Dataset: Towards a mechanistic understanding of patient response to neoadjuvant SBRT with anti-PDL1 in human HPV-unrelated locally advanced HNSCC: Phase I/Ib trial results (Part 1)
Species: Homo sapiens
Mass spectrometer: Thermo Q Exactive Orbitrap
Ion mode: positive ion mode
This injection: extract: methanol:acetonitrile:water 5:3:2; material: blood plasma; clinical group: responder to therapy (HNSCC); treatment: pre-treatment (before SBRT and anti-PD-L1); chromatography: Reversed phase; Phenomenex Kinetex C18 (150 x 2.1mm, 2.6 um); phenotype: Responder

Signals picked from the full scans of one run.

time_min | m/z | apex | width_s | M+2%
2.45 | 136.022 | 1.1e4 | 8 | -
2.45 | 544.337 | 1.1e4 | 5 | -
2.45 | 209.103 | 9.8e3 | 15 | -
2.45 | 168.113 | 9.3e3 | 7 | -
2.45 | 111.067 | 8.4e3 | 10 | -
2.45 | 196.119 | 8.0e3 | 5 | -
2.45 | 162.077 | 7.8e3 | 6 | -
2.45 | 154.990 | 7.8e3 | 3 | -
2.45 | 452.373 | 3.5e4 | 3 | -
2.45 | 217.104 | 2.8e4 | 2 | -
2.45 | 156.042 | 1.8e4 | 11 | -
2.45 | 414.357 | 1.7e4 | 4 | -
2.45 | 736.574 | 1.0e4 | 7 | -
2.45 | 702.561 | 9.4e3 | 6 | -
2.46 | 343.295 | 3.7e4 | 9 | -
2.46 | 87.045 | 9.5e3 | 14 | -
2.46 | 365.277 | 7.4e3 | 5 | -
2.47 | 480.157 | 1.6e4 | 3 | -
2.47 | 115.070 | 1.0e4 | 21 | -
2.49 | 136.076 | 1.5e4 | 7 | -
2.49 | 142.050 | 1.1e4 | 27 | -
2.49 | 73.049 | 1.1e4 | 21 | -
2.49 | 268.263 | 8.1e3 | 3 | -
2.49 | 752.557 | 8.0e3 | 4 | -
2.49 | 83.082 | 2.4e4 | 9 | -
2.49 | 81.018 | 1.7e4 | 17 | -
2.49 | 160.080 | 8.6e3 | 7 | -
2.49 | 171.138 | 8.3e3 | 3 | -
2.49 | 152.045 | 7.7e3 | 4 | -
2.49 | 281.051 | 7.5e3 | 3 | -
2.50 | 610.184 | 2.4e4 | 14 | 37
2.50 | 119.053 | 1.1e4 | 3 | -
2.50 | 158.964 | 1.0e4 | 10 | -
2.50 | 200.201 | 8.0e3 | 2 | -
2.50 | 85.053 | 7.0e3 | 4 | -
2.51 | 798.538 | 1.6e4 | 23 | -
2.51 | 79.042 | 8.2e3 | 9 | -
2.51 | 116.053 | 7.5e3 | 9 | -
2.52 | 83.487 | 2.8e4 | 4 | -
2.52 | 153.066 | 1.3e4 | 29 | -
